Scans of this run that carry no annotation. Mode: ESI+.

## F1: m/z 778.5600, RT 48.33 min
Product m/z|height (%)
393.3015|100
392.3060|92
390.2874|75
637.5837|73
394.3102|53
760.6111|48
386.2899|38
364.2614|37
387.2982|33
389.3305|28
415.3194|22
385.2775|19
418.3186|11

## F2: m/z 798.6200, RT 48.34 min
Product m/z|height (%)
184.0136|100
755.5208|24
185.0173|18
657.5079|5
185.9944|4

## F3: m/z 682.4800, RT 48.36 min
Product m/z|height (%)
502.5043|100
584.5374|79
264.2303|78
562.5583|73
664.5746|35
520.5260|32
665.5350|28
442.2535|22
504.5817|21
441.2982|20
673.6511|16
626.4708|10
280.3099|8
311.3577|5
536.6030|5
544.6011|5
279.2218|5
561.6309|4
417.2639|3
558.4348|3
570.1910|3
266.2932|3

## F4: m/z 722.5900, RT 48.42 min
Product m/z|height (%)
184.0053|100
185.0034|33
186.0179|13
663.4515|13
364.2285|5

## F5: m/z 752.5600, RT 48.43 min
Product m/z|height (%)
392.2836|100
364.2542|83
389.2803|35
734.5868|28
361.2575|25
611.5576|14
390.2464|9

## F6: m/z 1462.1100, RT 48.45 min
Product m/z|height (%)
718.6820|100
744.6908|83
746.7338|47
716.5944|27
720.6392|16
732.7131|10
758.6415|10
742.6392|9
901.8186|9
760.6815|8
772.7963|7
927.7598|7
692.5214|6
1403.1361|5
745.6959|4
690.5480|4
704.4198|4
717.6094|4
868.7162|4

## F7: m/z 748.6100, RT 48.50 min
Product m/z|height (%)
184.0255|100
185.0164|30
364.2572|15
186.0109|11
385.2679|5

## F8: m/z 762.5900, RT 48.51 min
Product m/z|height (%)
184.0184|100
185.0137|32
186.0241|11
577.5643|5
378.2809|4

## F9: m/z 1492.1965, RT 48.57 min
Product m/z|height (%)
746.6371|100
760.6401|22
772.7156|12
720.5865|8
929.7043|6
747.6020|5
1433.1455|5
748.6627|3
732.6377|3
745.6924|3

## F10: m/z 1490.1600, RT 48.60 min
Product m/z|height (%)
746.6079|100
744.5717|59
720.5955|40
770.5494|31
758.6173|16
760.6055|13
772.6237|11
718.6779|8
1431.2117|8
745.5518|7
927.6558|6
784.6462|6
732.5353|5
953.6222|4
929.6915|4
771.5905|4
734.6735|3
719.6232|3

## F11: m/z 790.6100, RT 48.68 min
Product m/z|height (%)
184.0440|100
605.5724|44
185.0015|23
649.5577|22
186.0241|8
406.2860|7
747.5272|5
635.6695|4

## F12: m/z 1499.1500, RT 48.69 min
Product m/z|height (%)
796.6418|100
979.7916|58
703.7791|48
550.3383|21
718.7561|21
767.7788|17
778.6410|16
807.6658|15
852.7531|14
762.8477|13
783.7125|11
691.8377|11
785.6559|11
817.9143|11
760.5157|9
510.5060|9
733.5703|9
810.6890|9
717.5914|8
707.9171|8
705.5126|8
751.7451|7

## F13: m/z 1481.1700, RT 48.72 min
Product m/z|height (%)
720.6110|100
721.6226|98
761.7026|80
760.6224|67
747.6522|29
734.6320|29
746.5955|29
735.6606|25
775.6230|17
1422.2290|16
774.7271|14
944.7018|14
943.7374|10
748.6939|6
749.6323|5
904.7252|4
918.7198|3
903.6167|3

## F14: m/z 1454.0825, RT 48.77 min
Product m/z|height (%)
720.6155|100
734.5920|93
747.7209|23
748.7142|22
733.6562|14
732.6459|12
721.5948|10
746.8082|10
735.6668|9
708.6917|9
917.7963|9
718.5507|8
707.7034|7
903.3953|7
761.6336|6
736.6711|6
719.7423|6
706.7890|5
1395.4253|4
916.7964|4
693.0609|3
904.4072|3

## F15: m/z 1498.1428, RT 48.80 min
Product m/z|height (%)
735.7830|100
736.5677|73
732.5646|65
1439.1414|63
749.6656|54
790.7208|52
766.7135|50
761.7606|49
778.6623|46
763.6501|45
780.7253|45
776.4949|44
762.5504|42
947.8495|42
737.6907|41
977.9541|35
979.3104|30
734.5868|30
958.9883|29
808.8915|29
986.8541|23
791.6169|22

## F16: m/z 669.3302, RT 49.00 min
Product m/z|height (%)
613.4457|100
652.3065|67
295.2549|60
339.9662|19
651.3901|13
557.3876|9
277.2440|7
614.2648|3

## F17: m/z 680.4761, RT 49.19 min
Product m/z|height (%)
624.3928|100
662.5581|37
539.5549|34
663.5638|21
568.5036|10
623.4241|9
184.1246|9
583.6813|8
642.9301|4
606.4412|4

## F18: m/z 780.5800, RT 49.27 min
Product m/z|height (%)
393.3139|100
392.3187|68
394.3192|52
388.3116|43
762.6238|29
389.3038|28
387.3140|22
639.6236|22
419.3145|5
761.6422|4
611.5876|3
184.0330|3
418.3152|3
420.3173|3
721.5190|3

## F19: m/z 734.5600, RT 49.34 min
Product m/z|height (%)
184.0248|100
294.2759|33

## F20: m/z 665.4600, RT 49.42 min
Product m/z|height (%)
609.4412|100
608.4095|22
553.3930|12
552.3727|5

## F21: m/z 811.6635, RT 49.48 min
Product m/z|height (%)
184.0364|100
752.5710|78
751.5668|24
793.7157|18
628.5875|12
753.5913|7
627.5709|5
185.0455|3

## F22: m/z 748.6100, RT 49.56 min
Product m/z|height (%)
184.0500|100
364.2826|44
185.0451|26
385.2719|16
186.0332|11
730.5479|8
607.5927|3

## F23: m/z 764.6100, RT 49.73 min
Product m/z|height (%)
184.0725|100
185.0761|25
186.0769|11

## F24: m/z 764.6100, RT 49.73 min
Product m/z|height (%)
184.0099|100
185.0039|27
186.0077|11
623.5370|7
378.2434|6

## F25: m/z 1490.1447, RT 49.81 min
Product m/z|height (%)
746.6528|100
744.5933|55
772.6992|52
758.6163|43
732.6923|29
718.6521|22
720.6691|15
760.7430|13
770.7234|11
745.6520|11
1431.2072|9
784.7533|8
786.7035|7
955.5869|6
912.7817|6
730.6431|6
771.7311|4
1471.8285|4
971.8027|4
927.7246|3
969.6520|3
733.6028|3

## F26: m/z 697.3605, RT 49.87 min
Product m/z|height (%)
323.2807|100
680.2679|78
339.9792|24
305.2842|18
641.4890|4

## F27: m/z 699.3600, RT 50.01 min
Product m/z|height (%)
682.3085|100
323.2945|64
325.3594|42
324.3539|23
342.0341|15
305.3136|10
340.0444|9
341.0627|5
680.6121|4
643.5928|3

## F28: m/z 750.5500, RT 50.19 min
Product m/z|height (%)
364.2482|100
390.2756|60
387.2767|46
392.2657|43
732.5650|31
707.5082|30
609.5579|17
361.2607|15
359.2513|12
184.0122|11
365.2201|6
185.0035|4
186.0050|3

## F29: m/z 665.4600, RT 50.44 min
Product m/z|height (%)
553.3319|100
552.3293|42
497.2694|25
609.3934|21
496.2664|18
551.3268|4
608.3904|3
346.1617|3
495.2612|3

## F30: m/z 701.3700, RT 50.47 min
Product m/z|height (%)
684.3816|100
325.3188|62
324.2968|42
683.5815|36
645.4735|30
364.2434|24
323.3159|23
365.2415|18
184.0466|17
342.0089|14
307.3086|11
363.2260|11
326.3014|9
343.0066|8
327.2996|7
338.2654|6
337.3343|5
305.3064|5
341.0168|4
340.0651|3

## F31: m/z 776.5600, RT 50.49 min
Product m/z|height (%)
392.2659|100
385.2523|37
184.0085|25
758.5820|16
390.2537|11
635.5812|7
733.5331|7
591.5720|5
387.2748|4
732.5316|4
184.9953|4

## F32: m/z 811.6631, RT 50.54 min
Product m/z|height (%)
184.0140|100
752.5541|40
751.5479|30
793.6786|18
628.5688|7
627.5641|5
656.6562|4
185.0176|3

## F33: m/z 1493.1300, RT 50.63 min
Product m/z|height (%)
746.6896|100
761.6592|73
747.7131|63
732.6989|52
760.7178|43
733.7424|37
605.6206|33
606.7125|24
1434.1904|20
775.6627|15
786.6857|12
719.7725|12
789.7174|11
773.6824|9
788.6917|9
705.6936|9
735.6281|9
774.7083|9
749.7074|8
971.7876|8
748.8093|8
787.7660|8

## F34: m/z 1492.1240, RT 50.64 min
Product m/z|height (%)
746.5758|100
760.6499|57
732.6633|39
605.6449|30
772.6776|12
774.7802|10
747.6431|10
1433.3881|8
929.8275|8
734.6630|8
943.7622|7
733.6794|7
761.7576|7
788.7562|7
720.6032|7
758.6296|6
704.6464|6
786.6206|6
789.7131|5
759.9723|5
748.6718|5
972.8601|5

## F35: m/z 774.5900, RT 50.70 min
Product m/z|height (%)
184.0263|100
633.5908|80
731.5244|13
184.9518|11
632.6209|10
390.2572|9
631.5912|6
605.6337|5
385.2761|4
185.9907|3

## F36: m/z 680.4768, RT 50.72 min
Product m/z|height (%)
624.5127|100
662.4946|44
663.5131|28
311.3544|16
184.0169|15
623.4202|13
323.3913|10
369.3788|8
568.4888|6
474.3923|4
367.3207|4
371.4118|3
606.5386|3
539.5427|3

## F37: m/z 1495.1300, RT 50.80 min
Product m/z|height (%)
734.6062|100
761.6222|90
760.6390|80
735.5961|79
789.6517|29
762.6185|28
748.5950|27
707.5444|22
706.5466|19
733.6470|18
763.5556|18
788.6588|17
775.7178|15
774.6937|14
1436.1376|14
746.6606|13
732.6047|13
749.6720|12
747.6771|12
918.7769|11
721.6994|10
943.7185|7

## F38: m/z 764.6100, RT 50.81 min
Product m/z|height (%)
184.0726|100
185.0751|20
186.0770|12
444.0121|6
270.9444|6
220.1070|5
125.1331|5
188.1464|5
267.7780|5
141.1868|5
185.8454|5

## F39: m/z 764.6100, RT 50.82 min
Product m/z|height (%)
184.0391|100
185.0227|30
186.0300|15
623.5515|12
378.2744|9
387.2816|4

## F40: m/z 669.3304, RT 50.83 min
Product m/z|height (%)
652.0797|100
295.2752|65
613.4644|58
339.9698|23
529.4582|7
277.2660|7
612.5346|7
650.8237|7
557.4720|6
595.5040|5
473.3983|5

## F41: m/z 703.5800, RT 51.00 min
Product m/z|height (%)
184.0293|100
364.2543|68
365.2490|60
685.5872|33
340.2960|18
339.2754|15
392.2792|4
393.2862|4
647.5012|3

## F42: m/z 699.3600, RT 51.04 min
Product m/z|height (%)
682.3364|100
323.3113|71
325.3073|42
342.0117|22
324.3754|20
340.0559|12
681.3432|8
341.0926|7
306.3523|4

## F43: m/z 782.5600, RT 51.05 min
Product m/z|height (%)
723.5507|100
184.0311|75
641.6072|37
599.5378|16
627.5903|11
613.6444|5
722.6943|4
640.6508|4
419.2964|4
764.6498|4
391.3069|4
392.2775|4
364.2740|3

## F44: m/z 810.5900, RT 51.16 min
Product m/z|height (%)
751.5842|100
184.0483|99
627.5934|18
750.6032|12
625.5774|9
669.6422|8
185.0490|5
655.6328|4
629.6609|3

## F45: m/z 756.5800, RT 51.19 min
Product m/z|height (%)
184.0725|100
364.2907|49
365.2938|30
363.2877|25
393.2937|11
392.2915|7
95.0852|6
295.3171|6
394.2968|5
294.3141|5
146.9810|4
109.1007|3

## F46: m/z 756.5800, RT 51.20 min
Product m/z|height (%)
393.2833|100
392.2853|64
394.2889|54
364.2659|38
738.6062|35
365.2702|30
615.5839|23
363.2698|16
697.5352|13
184.0047|9
366.2651|5

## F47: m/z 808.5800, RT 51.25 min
Product m/z|height (%)
184.0245|100
749.5424|53
628.6289|25
667.6162|13
646.6614|12
625.5564|10
790.7273|8
639.5917|7
391.2961|5
390.2758|4
748.6367|3
418.3962|3

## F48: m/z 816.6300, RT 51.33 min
Product m/z|height (%)
184.0081|100
631.5986|48
184.9971|24
757.6190|18
186.0259|6
675.6428|6
773.5446|4
432.3213|4

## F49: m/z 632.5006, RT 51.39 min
Product m/z|height (%)
503.2555|100
614.7466|52
615.5417|46
559.4251|32
577.4280|28
447.3977|28
265.2480|28
613.6810|23
293.3004|19
264.2751|13
347.3032|12
341.3055|12
558.7146|12
266.2443|10
342.3116|9
349.3394|9
291.2733|9
557.5967|8
446.7588|7
294.3267|6
321.3334|6
267.2690|5

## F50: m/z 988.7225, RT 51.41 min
Product m/z|height (%)
970.7070|100
978.0381|24
959.8320|23
646.6724|21
808.4761|21
611.6770|17
664.6684|13
929.8483|13
971.6985|12
932.5634|10
363.2860|10
907.8308|9
836.4421|8
883.9637|8
620.7310|8
603.4547|8
605.5854|8
362.0803|8
944.6545|8
608.9871|7
839.7555|7
943.8117|7

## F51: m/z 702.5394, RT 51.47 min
Product m/z|height (%)
364.2263|100
339.2599|26
684.5511|14
392.2551|5
390.2401|4

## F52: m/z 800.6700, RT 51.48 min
Product m/z|height (%)
184.0385|100
185.0170|14
659.6247|12
782.7329|11
757.5600|11

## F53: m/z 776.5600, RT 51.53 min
Product m/z|height (%)
392.2914|100
385.2613|35
184.0181|22
758.5868|16
733.5515|12
390.2824|10
591.5705|8
635.6059|7
387.2797|4

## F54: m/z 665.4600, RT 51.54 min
Product m/z|height (%)
609.4143|100
608.4681|21
553.3608|13
552.3795|6
610.1593|4

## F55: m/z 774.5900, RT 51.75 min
Product m/z|height (%)
184.0155|100
633.5795|29
390.2503|15
731.5186|13
185.0066|9
385.2465|5
186.0084|4
632.6338|3

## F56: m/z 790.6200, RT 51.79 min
Product m/z|height (%)
605.5599|100
183.9988|90
185.0031|22
649.5208|18
185.9980|7
606.1790|5
747.4945|4
610.5720|3

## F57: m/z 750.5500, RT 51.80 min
Product m/z|height (%)
364.2552|100
390.2675|61
387.2807|45
392.2699|40
732.5439|29
609.5640|20
361.2695|15
359.2337|11
184.0282|9
365.2516|6
707.5651|6
185.0041|3
266.2497|3

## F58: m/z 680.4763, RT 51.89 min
Product m/z|height (%)
624.4357|100
662.5995|85
663.5079|27
623.4819|14
568.4304|14
184.0599|9
311.3660|7
440.0063|4
500.5110|4
185.1332|4
262.2596|4
309.3368|3
650.9632|3

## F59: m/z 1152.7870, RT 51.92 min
Product m/z|height (%)
666.6712|100
828.6538|23
990.7769|21
648.7194|15
1134.9108|5

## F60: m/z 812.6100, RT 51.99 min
Product m/z|height (%)
627.5598|100
184.0128|54
752.5647|13
753.5685|10
184.9440|5
628.5149|4
794.6721|4

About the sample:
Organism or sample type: Homo sapiens
Acquired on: LTQ Orbitrap Velos
Preparation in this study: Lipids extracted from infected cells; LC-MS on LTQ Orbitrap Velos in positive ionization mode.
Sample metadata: dose: MOI 5; strain: 2B4; method: lipidomics, positive ionization, LTQ Orbitrap Velos; material: cells; time: 60 h post-infection; treatment: mock infection
Data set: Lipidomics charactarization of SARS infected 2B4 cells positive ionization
